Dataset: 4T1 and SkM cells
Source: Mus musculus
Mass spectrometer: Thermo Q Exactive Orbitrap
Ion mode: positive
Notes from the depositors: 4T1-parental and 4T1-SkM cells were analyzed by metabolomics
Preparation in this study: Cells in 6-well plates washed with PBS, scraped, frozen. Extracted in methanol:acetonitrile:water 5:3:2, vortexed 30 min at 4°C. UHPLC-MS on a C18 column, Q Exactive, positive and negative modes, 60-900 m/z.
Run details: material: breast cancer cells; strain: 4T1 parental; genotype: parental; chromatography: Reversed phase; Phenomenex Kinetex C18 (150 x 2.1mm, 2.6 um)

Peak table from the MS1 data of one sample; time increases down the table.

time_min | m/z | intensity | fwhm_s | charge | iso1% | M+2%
0.82 | 199.169 | 3.0e4 | 9 | - | - | -
0.82 | 94.545 | 2.6e4 | 4 | - | - | -
0.82 | 215.980 | 2.5e4 | 6 | - | - | -
0.82 | 268.104 | 2.3e4 | 4 | - | - | -
0.82 | 392.034 | 2.0e5 | 2 | - | - | -
0.82 | 146.118 | 1.5e5 | 3 | - | - | -
0.82 | 130.509 | 1.4e5 | 8 | - | - | -
0.82 | 156.077 | 3.9e4 | 5 | - | - | -
0.82 | 138.495 | 3.7e4 | 7 | - | - | -
0.82 | 135.084 | 3.6e4 | 2 | - | - | -
0.82 | 113.035 | 3.6e4 | 3 | - | - | -
0.82 | 176.953 | 3.4e4 | 7 | - | - | -
0.82 | 100.011 | 2.4e4 | 4 | - | - | -
0.83 | 234.538 | 1.0e5 | 2 | - | - | -
0.83 | 468.029 | 8.7e4 | 2 | - | - | -
0.83 | 221.149 | 3.3e4 | 2 | - | - | -
0.84 | 189.073 | 1.7e5 | 2 | - | - | -
0.84 | 123.049 | 1.1e5 | 7 | - | - | -
0.84 | 208.982 | 8.1e4 | 11 | - | - | -
0.84 | 130.602 | 6.6e4 | 1 | - | - | -
0.84 | 147.113 | 2.6e4 | 3 | - | - | -
0.85 | 351.535 | 2.0e5 | 2 | - | - | -
0.85 | 708.080 | 1.3e5 | 2 | - | - | -
0.85 | 110.522 | 1.0e5 | 4 | - | - | -
0.85 | 133.968 | 6.9e4 | 14 | - | - | -
0.85 | 100.050 | 4.4e4 | 11 | - | - | -
0.85 | 219.987 | 4.1e4 | 7 | - | - | -
0.85 | 324.216 | 3.5e4 | 6 | - | - | -
0.85 | 111.520 | 3.4e4 | 7 | - | - | -
0.85 | 138.055 | 3.3e4 | 3 | - | - | -
0.85 | 176.992 | 2.7e4 | 6 | - | - | -
0.85 | 137.096 | 2.3e4 | 5 | - | - | -
0.86 | 386.047 | 3.0e5 | 2 | - | - | -
0.86 | 136.062 | 2.8e5 | 2 | - | - | -
0.86 | 153.054 | 2.3e5 | 1 | - | - | -
0.86 | 190.013 | 1.2e5 | 1 | - | - | -
0.86 | 196.021 | 1.1e5 | 1 | - | - | -
0.86 | 160.133 | 1.0e5 | 1 | - | - | -
0.86 | 162.050 | 8.8e4 | 1 | - | - | -
0.86 | 140.068 | 6.2e4 | 3 | - | - | -
0.86 | 542.068 | 5.4e4 | 1 | - | - | -
0.86 | 126.989 | 4.2e4 | 3 | - | - | -
0.86 | 140.995 | 3.8e4 | 6 | - | - | -
0.86 | 242.536 | 3.7e4 | 1 | - | - | -
0.86 | 95.044 | 3.2e4 | 6 | - | - | -
0.86 | 112.967 | 3.0e4 | 5 | - | - | -
0.86 | 181.122 | 2.8e4 | 6 | - | - | -
0.86 | 100.029 | 2.6e4 | 2 | - | - | -
0.86 | 120.102 | 2.1e4 | 2 | - | - | -
0.86 | 135.117 | 1.9e4 | 3 | - | - | -
0.86 | 156.102 | 1.3e5 | 2 | - | - | -
0.86 | 153.041 | 1.1e5 | 1 | - | - | -
0.86 | 230.113 | 8.8e4 | 2 | - | - | -
0.86 | 173.117 | 5.0e4 | 62 | - | - | -
0.86 | 77.999 | 4.7e4 | 7 | - | - | -
0.86 | 175.036 | 4.2e4 | 3 | - | - | -
0.86 | 138.986 | 3.7e4 | 6 | - | - | -
0.86 | 241.973 | 3.7e4 | 8 | - | - | -
0.86 | 90.507 | 3.4e4 | 8 | - | - | -
0.86 | 140.982 | 3.0e4 | 6 | - | - | -
0.86 | 153.993 | 2.9e4 | 5 | - | - | -
0.86 | 269.211 | 2.9e4 | 4 | - | - | -
0.86 | 154.942 | 2.9e4 | 6 | - | - | -
0.86 | 132.531 | 2.1e4 | 2 | - | - | -
0.87 | 216.120 | 3.9e5 | 2 | - | - | -
0.87 | 173.092 | 7.7e4 | 2 | - | - | -
0.87 | 106.539 | 5.2e4 | 3 | - | - | -
0.87 | 236.994 | 4.2e4 | 7 | - | - | -
0.87 | 261.490 | 2.6e4 | 4 | - | - | -
0.87 | 121.101 | 2.1e4 | 4 | - | - | -
0.87 | 195.968 | 3.8e5 | 8 | - | - | -
0.87 | 223.963 | 1.2e5 | 9 | - | - | -
0.87 | 187.000 | 8.9e4 | 6 | - | - | -
0.87 | 450.018 | 8.9e4 | 8 | - | - | -
0.87 | 131.930 | 6.8e4 | 22 | - | - | -
0.87 | 233.113 | 6.2e4 | 3 | - | - | -
0.87 | 108.517 | 4.2e4 | 11 | - | - | -
0.87 | 280.162 | 3.7e4 | 10 | - | - | -
0.87 | 168.990 | 3.3e4 | 8 | - | - | -
0.87 | 170.961 | 3.2e4 | 23 | - | - | -
0.87 | 210.932 | 2.7e4 | 5 | - | - | -
0.87 | 169.086 | 2.6e4 | 8 | - | - | -
0.87 | 127.112 | 2.6e4 | 6 | - | - | -
0.88 | 156.063 | 3.8e5 | 1 | - | - | -
0.88 | 159.969 | 3.4e5 | 51 | - | - | -
0.88 | 145.050 | 2.2e5 | 62 | - | - | -
0.88 | 102.970 | 2.2e5 | 51 | - | - | -
0.88 | 338.101 | 2.1e5 | 1 | - | - | -
0.88 | 178.107 | 2.0e5 | 1 | - | - | -
0.88 | 106.086 | 1.8e5 | 2 | - | - | -
0.88 | 120.024 | 1.2e5 | 8 | - | - | -
0.88 | 79.021 | 1.1e5 | 2 | - | - | -
0.88 | 87.080 | 6.4e4 | 26 | - | - | -
0.88 | 172.952 | 5.0e4 | 11 | - | - | -
0.88 | 167.977 | 4.7e4 | 6 | - | - | -
0.88 | 104.523 | 4.7e4 | 4 | - | - | -
0.88 | 128.019 | 3.9e4 | 6 | - | - | -
0.88 | 156.966 | 2.9e4 | 6 | - | - | -
0.88 | 155.070 | 2.7e4 | 3 | - | - | -
0.89 | 103.050 | 1.4e5 | 74 | - | - | -
0.89 | 119.001 | 6.9e4 | 24 | - | - | -
0.89 | 352.055 | 4.8e5 | 1 | - | - | -
0.89 | 385.128 | 4.7e5 | 1 | - | - | -
0.89 | 104.053 | 4.4e5 | 1 | - | - | -
0.89 | 290.134 | 4.3e5 | 1 | - | - | -
0.89 | 637.156 | 4.2e5 | 1 | - | - | -
0.89 | 179.048 | 4.2e5 | 1 | - | - | -
0.89 | 251.069 | 3.8e5 | 1 | - | - | -
0.89 | 175.108 | 3.3e5 | 1 | - | - | -
0.89 | 76.021 | 2.9e5 | 1 | - | - | -
0.89 | 326.056 | 2.7e5 | 1 | - | - | -
0.89 | 189.123 | 2.6e5 | 2 | - | - | -
0.89 | 102.055 | 2.5e5 | 64 | - | - | -
0.89 | 140.048 | 2.3e5 | 1 | - | - | -
0.89 | 221.149 | 2.1e5 | 1 | - | - | -
0.89 | 233.059 | 1.9e5 | 1 | - | - | -
0.89 | 158.118 | 1.8e5 | 2 | - | - | -
0.89 | 119.035 | 1.6e5 | 2 | - | - | -
0.89 | 517.577 | 1.5e5 | 1 | - | - | -
0.89 | 144.605 | 1.4e5 | 1 | - | - | -
0.89 | 176.128 | 1.3e5 | 1 | - | - | -
0.89 | 635.141 | 1.3e5 | 1 | - | - | -
0.89 | 171.113 | 1.2e5 | 1 | - | - | -
0.89 | 162.022 | 1.2e5 | 1 | - | - | -
0.89 | 231.097 | 1.2e5 | 1 | - | - | -
0.89 | 220.998 | 1.1e5 | 1 | - | - | -
0.89 | 346.047 | 1.0e5 | 2 | - | - | -
0.89 | 175.119 | 9.9e4 | 2 | - | - | -
0.89 | 288.118 | 9.2e4 | 2 | - | - | -
0.89 | 93.045 | 9.0e4 | 2 | - | - | -
0.89 | 192.123 | 8.5e4 | 2 | - | - | -
0.89 | 392.043 | 7.0e4 | 1 | - | - | -
0.89 | 143.070 | 6.6e4 | 62 | - | - | -
0.89 | 166.107 | 6.5e4 | 3 | - | - | -
0.89 | 160.060 | 6.3e4 | 1 | - | - | -
0.89 | 406.145 | 5.4e4 | 2 | - | - | -
0.89 | 83.085 | 4.9e4 | 23 | - | - | -
0.89 | 241.216 | 4.8e4 | 63 | - | - | -
0.89 | 157.122 | 4.1e4 | 60 | - | - | -
0.90 | 183.042 | 3.2e5 | 1 | - | - | -
0.90 | 135.003 | 3.0e5 | 2 | - | - | -
0.90 | 146.042 | 2.9e5 | 2 | - | - | -
0.90 | 210.061 | 2.9e5 | 1 | - | - | -
0.90 | 170.065 | 2.7e5 | 1 | - | - | -
0.90 | 219.134 | 2.6e5 | 2 | 1 | 13 | -
0.90 | 126.537 | 2.2e5 | 2 | - | - | -
0.90 | 156.077 | 1.9e5 | 1 | - | - | -
0.90 | 175.002 | 1.9e5 | 1 | - | - | -
0.90 | 182.528 | 1.9e5 | 1 | - | - | -
0.90 | 124.052 | 1.7e5 | 1 | - | - | -
0.90 | 252.144 | 1.6e5 | 1 | - | - | -
0.90 | 152.071 | 1.6e5 | 1 | - | - | -
0.90 | 107.070 | 1.5e5 | 68 | - | - | -
0.90 | 181.010 | 1.4e5 | 1 | - | - | -
0.90 | 129.052 | 1.4e5 | 1 | - | - | -
0.90 | 153.041 | 1.4e5 | 1 | - | - | -
0.90 | 235.119 | 1.4e5 | 1 | - | - | -
0.90 | 73.065 | 1.3e5 | 23 | - | - | -
0.90 | 246.144 | 1.3e5 | 1 | - | - | -
0.90 | 131.082 | 1.3e5 | 11 | - | - | -
0.90 | 134.534 | 1.3e5 | 1 | - | - | -
0.90 | 122.037 | 1.3e5 | 1 | - | - | -
0.90 | 222.134 | 1.3e5 | 1 | - | - | -
0.90 | 260.146 | 1.2e5 | 1 | - | - | -
0.90 | 308.582 | 1.2e5 | 1 | - | - | -
0.90 | 187.108 | 1.1e5 | 1 | - | - | -
0.90 | 143.082 | 1.0e5 | 2 | - | - | -
0.90 | 444.014 | 1.0e5 | 1 | - | - | -
0.90 | 424.101 | 1.0e5 | 1 | - | - | -
0.90 | 193.570 | 1.0e5 | 1 | - | - | -
0.90 | 211.039 | 9.8e4 | 1 | - | - | -
0.90 | 174.991 | 9.5e4 | 1 | - | - | -
0.90 | 329.028 | 9.0e4 | 1 | - | - | -
0.90 | 236.998 | 8.8e4 | 1 | - | - | -
0.90 | 176.030 | 8.8e4 | 2 | - | - | -
0.90 | 108.536 | 8.7e4 | 2 | - | - | -
0.90 | 124.039 | 8.7e4 | 4 | - | - | -
0.90 | 269.161 | 8.2e4 | 1 | - | - | -
0.90 | 166.053 | 7.6e4 | 2 | - | - | -
0.90 | 104.071 | 7.3e4 | 71 | - | - | -
0.90 | 148.097 | 7.0e4 | 2 | - | - | -
0.90 | 157.086 | 6.9e4 | 24 | - | - | -
0.90 | 148.043 | 6.5e4 | 2 | - | - | -
0.90 | 126.103 | 6.5e4 | 10 | - | - | -
0.90 | 103.520 | 6.5e4 | 1 | - | - | -
0.90 | 230.982 | 6.1e4 | 2 | - | - | -
0.90 | 85.028 | 6.1e4 | 6 | - | - | -
0.90 | 98.071 | 5.8e4 | 9 | - | - | -
0.90 | 158.081 | 5.2e4 | 63 | - | - | -
0.90 | 126.055 | 5.2e4 | 23 | - | - | -
0.90 | 213.978 | 5.1e4 | 5 | - | - | -
0.90 | 100.039 | 4.7e4 | 21 | - | - | -
0.90 | 254.160 | 4.6e4 | 2 | - | - | -
0.90 | 169.122 | 4.6e4 | 61 | - | - | -
0.90 | 97.028 | 4.4e4 | 7 | - | - | -
0.90 | 106.023 | 4.3e4 | 1 | - | - | -
0.90 | 101.096 | 4.1e4 | 61 | - | - | -
0.90 | 114.971 | 4.0e4 | 11 | - | - | -
0.90 | 103.087 | 3.6e4 | 20 | - | - | -
0.90 | 252.174 | 3.4e4 | 55 | - | - | -
